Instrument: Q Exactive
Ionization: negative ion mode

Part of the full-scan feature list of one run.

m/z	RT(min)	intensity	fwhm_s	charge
308.575	11.95	6.4e4	11	-
94.030	11.95	4.2e4	35	-
304.996	11.97	4.8e5	12	-
304.000	11.97	1.1e5	11	-
668.070	11.97	3.8e4	15	-
247.008	11.98	1.3e5	14	-
709.122	11.98	7.1e4	25	-
129.092	11.98	6.6e4	399	-
336.058	11.98	6.6e4	13	-
616.154	11.98	6.4e4	13	-
88.984	11.98	5.3e4	8	-
340.983	11.98	4.0e4	9	-
291.017	11.98	3.8e4	11	-
308.073	12.00	2.5e5	14	-
588.077	12.00	1.6e5	14	1
338.967	12.00	1.6e5	13	1
298.918	12.00	3.7e5	9	-
307.012	12.00	3.5e5	10	1
633.131	12.00	3.2e5	14	1
381.049	12.00	2.6e5	20	-
667.068	12.00	1.8e5	14	-
306.016	12.00	1.0e5	9	-
188.020	12.00	8.8e4	25	-
669.063	12.00	8.1e4	14	1
115.040	12.00	7.6e4	425	-
221.939	12.00	6.9e4	11	-
321.008	12.00	6.9e4	12	-
128.968	12.00	6.2e4	15	-
322.972	12.00	5.6e4	11	-
333.029	12.00	5.3e4	12	2
323.007	12.00	5.2e4	7	-
201.052	12.00	5.1e4	17	-
127.040	12.00	4.5e4	105	-
119.035	12.00	4.5e4	72	-
232.015	12.00	4.3e4	9	-
233.011	12.02	1.3e5	14	1
265.020	12.03	4.7e5	27	1
89.991	12.03	4.0e5	14	-
148.955	12.03	3.5e5	9	-
90.992	12.03	1.9e5	14	-
89.010	12.03	1.2e5	14	-
269.015	12.03	8.5e4	25	-
639.138	12.03	7.1e4	12	-
462.083	12.03	6.5e4	23	1
452.083	12.03	6.4e4	12	1
318.993	12.03	6.3e4	16	-
96.009	12.03	6.2e4	255	-
166.976	12.03	4.3e4	15	-
273.006	12.05	1.7e5	10	-
380.053	12.05	6.4e4	20	-
276.073	12.05	5.1e4	11	-
270.939	12.05	2.7e5	14	-
209.976	12.05	2.1e5	15	-
287.954	12.05	1.9e5	13	-
110.970	12.05	1.8e5	15	-
290.947	12.05	9.2e4	11	-
211.972	12.05	5.2e4	9	-
340.974	12.05	4.9e4	16	-
272.010	12.05	4.7e4	10	-
134.989	12.05	4.6e4	15	-
263.005	12.05	4.6e4	10	-
278.999	12.05	3.8e4	53	-
269.943	12.07	6.8e4	14	-
348.917	12.07	5.7e4	13	-
88.990	12.08	3.0e5	9	-
200.966	12.08	2.3e5	12	-
289.949	12.08	8.5e4	13	-
132.995	12.08	8.0e4	14	-
186.965	12.08	7.1e4	15	-
246.062	12.08	6.0e4	10	-
312.943	12.08	5.0e4	8	-
281.016	12.10	1.9e5	30	-
366.928	12.10	1.1e5	14	-
278.016	12.10	6.4e4	17	-
296.027	12.10	4.2e4	26	-
175.019	12.10	5.9e4	11	-
595.925	12.10	5.6e4	9	-
229.047	12.10	4.1e4	12	-
359.074	12.12	1.1e5	14	1
408.023	12.12	4.1e4	11	-
88.991	12.13	9.9e4	8	-
594.927	12.13	5.1e4	10	-
251.005	12.13	4.0e4	19	-
261.073	12.15	8.2e4	14	-
128.036	12.15	4.4e5	17	-
154.999	12.15	2.0e5	144	-
247.058	12.17	8.7e4	11	-
389.986	12.17	6.9e4	37	-
339.056	12.18	3.9e5	11	1
409.044	12.18	3.6e5	18	1
390.982	12.18	2.9e5	38	1
204.999	12.18	2.9e5	17	-
505.927	12.18	2.4e5	16	1
143.108	12.18	1.6e5	296	-
251.962	12.18	1.6e5	15	-
445.009	12.18	1.1e5	18	1
129.056	12.18	8.9e4	392	-
403.993	12.18	8.6e4	15	-
78.959	12.18	8.2e4	29	-
252.961	12.18	4.7e4	13	-
272.042	12.18	4.5e4	16	-
208.938	12.18	4.2e4	14	-
303.036	12.18	3.8e4	17	-
408.048	12.20	9.0e4	20	-
391.033	12.21	4.8e5	18	1
442.018	12.21	2.9e5	18	-
504.930	12.21	2.6e5	16	-
304.983	12.21	2.4e5	9	1
217.036	12.21	1.5e5	20	-
402.996	12.21	9.4e4	19	-
138.971	12.21	8.6e4	15	-
194.928	12.21	7.5e4	11	-
275.093	12.21	4.8e4	12	-
252.461	12.23	1.3e5	16	-
216.910	12.23	6.6e4	12	-
272.993	12.25	3.8e4	14	-
362.085	12.26	6.5e4	13	1
443.014	12.28	8.4e4	17	-
246.026	12.28	5.2e4	10	-
118.942	12.28	1.1e5	14	-
174.041	12.31	2.2e5	19	-
293.052	12.31	1.7e5	21	-
290.968	12.34	1.6e5	14	-
191.011	12.34	6.0e4	6	-
191.028	12.36	4.5e4	12	-
365.037	12.38	3.9e5	15	1
372.972	12.38	1.2e5	14	-
388.967	12.38	5.6e4	29	-
294.994	12.39	1.5e5	12	1
351.058	12.39	1.1e5	15	-
112.012	12.39	6.4e4	48	-
321.047	12.39	6.0e4	36	-
262.057	12.41	4.8e4	14	-
360.972	12.41	7.1e4	17	-
191.030	12.41	5.5e4	12	-
135.045	12.41	5.0e4	392	-
277.057	12.44	4.0e4	26	-
101.036	12.44	4.0e4	400	-
505.944	12.46	5.0e4	19	-
604.072	12.46	1.2e5	14	1
259.010	12.46	7.8e4	14	1
504.945	12.46	5.8e4	25	-
277.021	12.49	4.9e4	15	-
483.973	12.52	1.1e5	16	-
369.000	12.52	1.1e5	21	-
251.969	12.52	8.6e4	20	-
354.062	12.52	5.3e4	11	-
205.036	12.52	4.8e4	17	-
482.976	12.54	2.2e5	19	-
481.978	12.54	3.0e5	20	-
251.470	12.54	7.5e4	19	-
453.089	12.54	3.9e4	23	1
503.945	12.56	4.5e4	21	-
186.041	12.59	3.5e5	25	-
71.014	12.59	2.9e5	384	-
367.053	12.59	1.9e5	62	1
93.035	12.59	7.2e4	297	-
252.468	12.59	5.5e4	15	-
125.036	12.59	3.8e4	204	-
174.963	12.62	5.6e4	19	-
113.036	12.64	1.3e5	393	-
380.053	12.64	1.3e5	14	-
385.063	12.64	9.5e4	38	-
175.019	12.64	9.4e4	20	-
175.015	12.64	5.2e4	31	-
596.062	12.64	4.3e4	11	-
512.101	12.64	4.0e4	14	-
363.038	12.66	1.8e5	15	1
243.063	12.66	1.1e5	13	-
344.979	12.66	4.4e4	36	-
381.049	12.67	5.0e5	14	1
128.036	12.67	4.9e5	26	1
87.009	12.67	4.8e5	239	-
360.058	12.67	4.5e5	24	1
333.047	12.67	2.6e5	27	1
305.076	12.67	2.4e5	13	-
552.095	12.67	2.3e5	9	1
337.042	12.67	1.8e5	14	1
574.080	12.67	1.8e5	11	1
146.046	12.67	1.0e5	20	-
495.027	12.67	9.6e4	10	1
197.007	12.67	8.3e4	25	-
268.992	12.67	8.3e4	20	-
305.052	12.67	7.3e4	39	-
534.083	12.67	7.3e4	14	1
496.106	12.67	5.9e4	12	1
362.043	12.67	5.4e4	13	-
421.063	12.67	4.1e4	17	-
480.112	12.67	4.0e4	9	-
609.169	12.69	3.2e5	10	1
631.151	12.69	1.9e5	11	1
287.053	12.69	1.5e5	14	-
402.057	12.69	1.3e5	15	-
261.073	12.69	9.1e4	12	1
402.046	12.69	9.0e4	14	1
238.979	12.69	4.3e4	9	-
263.041	12.70	1.2e5	14	-
175.017	12.70	9.7e4	20	-
175.034	12.70	7.9e4	6	-
138.985	12.70	7.3e4	25	-
174.017	12.70	5.4e4	28	-
143.035	12.70	4.9e4	185	-
318.084	12.70	4.5e4	20	-
287.065	12.72	5.0e4	14	-
174.965	12.72	5.3e4	6	-
342.036	12.72	5.1e4	14	-
326.061	12.74	5.4e5	15	1
330.047	12.74	1.5e5	36	1
348.043	12.75	1.1e5	17	-
346.079	12.75	5.7e4	14	-
653.133	12.75	4.8e4	14	-
175.086	12.75	4.8e4	17	-
424.039	12.75	4.8e4	19	-
148.034	12.77	4.7e4	113	-
319.031	12.80	3.1e5	17	1
339.058	12.80	7.9e4	19	1
124.041	12.80	3.9e4	371	-
349.042	12.82	9.4e4	16	-
461.058	12.84	6.4e4	17	1
233.031	12.85	1.6e5	18	1
422.088	12.85	1.0e5	12	1
355.051	12.85	4.1e4	13	-
116.983	12.90	3.3e5	28	-
128.036	12.93	3.6e5	9	-
304.062	12.93	2.0e5	14	1
212.021	12.93	1.2e5	122	-
307.065	13.01	5.5e4	19	-
142.999	13.03	2.0e5	122	-
344.027	13.03	1.1e5	16	1
125.900	13.03	4.5e4	8	-
521.060	13.08	4.3e4	29	-
78.959	13.08	5.8e4	26	-
337.042	13.11	1.5e5	16	1
220.179	13.11	5.5e4	3	-
376.053	13.11	4.2e4	31	-
155.994	13.11	3.8e4	125	-
546.942	13.16	1.0e5	24	1
545.950	13.16	6.9e4	25	-
78.959	13.16	6.3e4	9	-
543.951	13.18	2.7e5	25	-
524.975	13.21	2.7e5	21	1
442.018	13.21	7.3e4	25	-
465.094	13.21	5.2e4	14	-
544.950	13.24	1.2e5	21	-
579.029	13.24	1.1e5	14	1
320.027	13.24	5.7e4	11	-
141.020	13.24	4.8e4	22	-
361.042	13.26	4.1e5	13	1
312.037	13.26	1.0e5	17	-
128.036	13.26	4.0e5	23	-
271.473	13.26	1.0e5	17	2
112.041	13.26	4.5e4	401	-
237.872	13.28	4.1e4	19	-
349.042	13.29	2.9e5	18	-
240.871	13.29	7.2e4	21	-
238.871	13.29	4.3e4	25	-
234.873	13.31	3.9e4	23	-
565.935	13.32	5.7e4	21	-
231.015	13.37	6.2e4	16	-
159.030	13.39	4.7e4	20	-
245.031	13.45	5.8e4	16	-
208.977	13.45	4.1e4	14	-
96.970	13.47	3.4e5	57	-
347.027	13.55	3.6e5	21	1
226.997	13.55	4.9e4	115	-
153.113	13.58	2.0e5	20	-
145.099	13.58	7.1e4	19	-
254.016	13.60	8.4e4	93	-
128.036	13.63	3.5e5	6	-
128.036	13.73	3.5e5	14	-
170.994	13.78	8.7e4	102	-
370.956	13.78	5.6e4	16	1
331.032	13.80	5.3e4	21	-
292.978	13.81	5.7e4	14	-
319.032	13.83	7.7e4	20	-
364.027	13.88	7.0e4	14	-
317.016	13.89	6.3e4	31	1
159.528	13.91	4.7e4	15	-
342.045	13.93	2.6e5	14	1
345.059	13.94	1.9e5	14	1
240.052	13.94	8.6e4	14	-
131.083	13.96	2.4e5	8	-
233.031	13.96	4.0e4	3	-
131.083	14.09	4.0e5	5	1
195.087	14.09	3.2e5	26	-
142.999	14.09	1.7e5	73	-
293.064	14.09	4.0e4	25	-
239.141	14.09	3.9e4	96	-
235.079	14.12	9.3e4	26	-
369.199	14.14	1.2e5	15	1
128.036	14.14	3.3e5	8	-
379.207	14.14	1.2e5	18	1
127.999	14.14	9.9e4	77	-
237.125	14.14	9.1e4	363	-
380.048	14.14	4.9e4	40	1
251.016	14.14	4.7e4	40	-
293.176	14.16	1.0e5	363	-
131.083	14.17	3.7e5	9	-
178.060	14.17	9.6e4	26	-
138.094	14.19	1.6e5	25	-
156.078	14.19	4.3e4	23	-
182.110	14.22	5.2e4	23	-
245.088	14.22	4.9e4	29	-
205.095	14.24	1.5e5	28	-
187.071	14.24	4.0e4	25	-
301.051	14.30	5.3e4	30	-
128.036	14.35	3.5e5	6	-
96.970	14.40	3.1e5	123	-
128.036	14.58	3.3e5	11	-
134.048	14.61	4.3e4	28	-
76.970	14.68	1.9e5	71	-
174.955	14.73	5.8e4	185	-
128.036	14.84	3.5e5	6	-
111.009	15.02	5.4e5	70	-
101.025	15.02	4.2e5	67	-
128.036	15.02	3.4e5	17	-
166.055	15.12	2.0e5	395	-
145.015	15.18	3.3e5	45	-
154.948	15.18	2.5e5	202	-
232.925	15.18	1.4e5	175	-
299.005	15.18	4.7e4	35	-
173.958	15.25	8.2e4	231	-
134.048	15.28	4.0e4	36	-
258.921	15.30	1.1e5	284	-
128.036	15.36	3.0e5	6	-
117.020	15.46	5.3e5	9	-
127.999	15.56	4.0e4	73	-
128.036	15.59	3.2e5	14	-
145.015	15.59	3.0e5	25	-
135.945	15.59	1.1e5	420	-
169.099	15.59	4.3e4	349	-
238.893	15.62	5.3e4	18	-
406.904	15.69	7.4e4	198	-
336.899	15.71	3.7e4	135	-
194.940	15.72	4.2e4	163	-
128.036	15.80	3.0e5	14	-
130.051	15.80	7.2e4	126	-
128.036	16.00	3.2e5	8	-
145.015	16.03	2.4e5	9	-
137.941	16.06	4.4e4	369	-
140.966	16.13	5.6e4	225	-
128.036	16.16	2.8e5	6	-
121.030	16.16	2.1e5	56	-
128.036	16.24	2.9e5	5	-
143.108	16.24	1.2e5	45	-
145.015	16.26	2.5e5	17	-
128.036	16.34	3.1e5	17	-
76.970	16.34	1.7e5	107	-
198.955	16.34	8.2e4	340	-
132.868	16.34	7.0e4	6	-
313.932	16.34	4.8e4	5	-
298.914	16.39	6.4e4	193	-
220.937	16.39	4.4e4	30	-
96.970	16.44	2.0e5	6	-
101.025	16.50	4.2e5	64	-
145.015	16.52	2.1e5	12	-
96.978	16.57	6.7e4	6	-
128.036	16.60	2.8e5	6	-
145.015	16.68	2.1e5	16	-
90.972	16.70	6.6e4	323	-
96.970	16.73	2.3e5	25	-
320.897	16.77	4.5e4	216	-
156.944	16.78	5.9e4	228	-
128.036	16.81	3.0e5	8	-
328.926	16.91	1.2e5	204	-
96.978	16.91	6.9e4	78	-
87.009	16.94	2.2e5	88	-
105.020	16.99	1.6e5	108	-
240.871	16.99	6.5e4	132	-
234.873	16.99	3.8e4	147	-
272.884	17.01	4.6e5	93	-
273.884	17.01	9.6e4	49	-
350.862	17.01	7.8e4	17	1
274.881	17.01	4.1e4	70	-
238.871	17.01	5.1e4	139	-
250.948	17.07	1.0e5	183	-
76.970	17.17	1.5e5	45	-
237.872	17.17	4.6e4	104	-
96.970	17.25	2.2e5	77	-
145.015	17.25	2.0e5	8	-
132.868	17.25	5.2e4	40	-
128.036	17.27	3.0e5	11	-
314.887	17.27	6.4e4	191	-
128.036	17.35	2.8e5	9	-
110.025	17.61	2.6e5	16	-
128.036	17.63	3.0e5	14	-
145.015	17.63	1.7e5	34	-
180.959	17.69	6.8e4	227	-
154.960	17.71	4.2e4	117	-
172.971	17.76	6.9e4	162	-
128.036	17.82	3.2e5	8	-
222.916	17.82	4.3e4	106	-
354.880	17.84	4.2e4	104	-
195.906	17.87	3.3e5	103	1
192.912	17.87	1.1e5	82	-
196.904	17.87	7.6e4	106	-
290.946	17.89	7.9e4	37	-
254.920	17.92	7.4e4	84	-
76.970	17.95	1.3e5	6	-
204.914	17.95	7.5e4	224	-
